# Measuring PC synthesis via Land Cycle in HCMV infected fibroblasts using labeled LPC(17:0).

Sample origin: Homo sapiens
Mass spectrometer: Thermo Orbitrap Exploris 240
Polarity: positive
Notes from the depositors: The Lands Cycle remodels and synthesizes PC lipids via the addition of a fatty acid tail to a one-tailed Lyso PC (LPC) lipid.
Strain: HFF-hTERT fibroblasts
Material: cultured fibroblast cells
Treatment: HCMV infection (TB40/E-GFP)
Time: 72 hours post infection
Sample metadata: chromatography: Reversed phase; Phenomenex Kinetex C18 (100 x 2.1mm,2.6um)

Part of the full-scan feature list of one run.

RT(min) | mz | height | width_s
6.36 | 701.5401 | 8.1e4 | 3
6.37 | 599.5035 | 5.6e5 | 5
6.37 | 903.4967 | 3.0e5 | 4
6.37 | 341.2687 | 2.7e5 | 14
6.37 | 536.2199 | 1.1e5 | 3
6.37 | 960.6536 | 1.0e5 | 4
6.37 | 705.5546 | 9.2e4 | 4
6.37 | 582.2071 | 8.0e4 | 4
6.37 | 806.6179 | 7.8e4 | 11
6.37 | 420.2188 | 7.0e4 | 13
6.38 | 859.5291 | 5.3e5 | 7
6.38 | 1072.6569 | 3.5e5 | 4
6.38 | 1090.6679 | 3.2e5 | 5
6.38 | 503.4137 | 2.9e5 | 14
6.38 | 694.5220 | 2.6e5 | 4
6.38 | 672.5412 | 2.3e5 | 4
6.38 | 761.2203 | 1.7e5 | 62
6.38 | 1006.6677 | 1.5e5 | 4
6.38 | 654.5305 | 1.3e5 | 4
6.38 | 1108.6294 | 1.2e5 | 3
6.38 | 788.5797 | 1.2e5 | 21
6.38 | 1062.6324 | 1.2e5 | 3
6.38 | 1125.7983 | 1.1e5 | 4
6.38 | 1071.6592 | 1.1e5 | 3
6.38 | 971.4840 | 9.4e4 | 4
6.38 | 720.5535 | 9.4e4 | 9
6.38 | 827.5984 | 8.8e4 | 18
6.39 | 749.5293 | 6.4e5 | 7
6.39 | 793.4969 | 2.7e5 | 6
6.39 | 1041.7048 | 2.7e5 | 4
6.39 | 1114.6470 | 1.3e5 | 4
6.39 | 1116.6633 | 1.2e5 | 3
6.39 | 732.5238 | 1.0e5 | 12
6.39 | 1068.6870 | 8.1e4 | 4
6.39 | 469.2195 | 7.2e4 | 20
6.40 | 766.5596 | 7.2e5 | 6
6.40 | 313.2738 | 3.4e5 | 6
6.40 | 609.4680 | 1.7e5 | 8
6.40 | 850.6520 | 1.2e5 | 9
6.40 | 712.4884 | 1.1e5 | 13
6.40 | 395.3496 | 1.1e5 | 3
6.40 | 1207.7663 | 8.4e4 | 6
6.40 | 861.4848 | 7.3e4 | 6
6.41 | 591.4594 | 7.7e4 | 6
6.42 | 931.5303 | 4.9e5 | 6
6.42 | 731.5218 | 2.3e5 | 4
6.42 | 900.6015 | 1.7e5 | 4
6.42 | 823.5346 | 1.4e5 | 3
6.42 | 769.5006 | 1.1e5 | 3
6.42 | 864.5623 | 9.6e4 | 3
6.43 | 608.4653 | 3.6e5 | 10
6.43 | 704.5130 | 3.5e5 | 12
6.43 | 878.6188 | 2.7e5 | 4
6.43 | 764.5444 | 2.2e5 | 5
6.43 | 563.5034 | 2.0e5 | 6
6.43 | 649.5190 | 1.7e5 | 6
6.43 | 620.5097 | 1.3e5 | 4
6.43 | 636.4600 | 1.3e5 | 5
6.43 | 434.3344 | 8.5e4 | 13
6.44 | 706.5380 | 1.8e5 | 4
6.44 | 953.5130 | 1.2e5 | 6
6.44 | 997.5003 | 1.1e5 | 5
6.44 | 755.6148 | 1.1e5 | 4
6.44 | 630.4793 | 7.2e4 | 5
6.45 | 634.4805 | 7.2e5 | 8
6.45 | 929.5124 | 6.3e5 | 6
6.45 | 768.4766 | 3.1e5 | 9
6.45 | 756.4791 | 2.6e5 | 16
6.45 | 1226.8082 | 2.1e5 | 6
6.45 | 441.4780 | 1.9e5 | 4
6.45 | 362.3394 | 1.7e5 | 4
6.45 | 991.4816 | 1.2e5 | 5
6.45 | 778.4599 | 8.5e4 | 4
6.45 | 209.1900 | 6.9e4 | 6
6.46 | 986.6686 | 2.6e5 | 6
6.46 | 923.4983 | 1.5e5 | 5
6.46 | 739.5678 | 1.3e5 | 8
6.46 | 815.5046 | 1.0e5 | 4
6.46 | 626.2341 | 8.5e4 | 23
6.47 | 816.5742 | 2.7e5 | 10
6.47 | 662.5120 | 1.4e5 | 9
6.47 | 688.2000 | 1.1e5 | 13
6.47 | 744.5535 | 9.5e4 | 8
6.47 | 793.5329 | 7.7e4 | 5
6.47 | 716.4619 | 7.4e4 | 3
6.48 | 734.4968 | 7.0e5 | 17
6.48 | 757.5373 | 6.6e5 | 9
6.48 | 876.6686 | 4.3e5 | 4
6.48 | 494.4055 | 2.5e5 | 4
6.48 | 273.0911 | 2.2e5 | 4
6.48 | 433.3312 | 2.2e5 | 13
6.48 | 813.4972 | 2.0e5 | 5
6.48 | 624.5194 | 1.3e5 | 4
6.48 | 572.5250 | 1.1e5 | 11
6.48 | 762.4589 | 1.0e5 | 8
6.48 | 299.0618 | 9.1e4 | 13
6.48 | 492.4266 | 8.0e4 | 11
6.49 | 819.5122 | 7.3e5 | 6
6.49 | 708.5549 | 4.8e5 | 7
6.49 | 578.4990 | 3.0e5 | 4
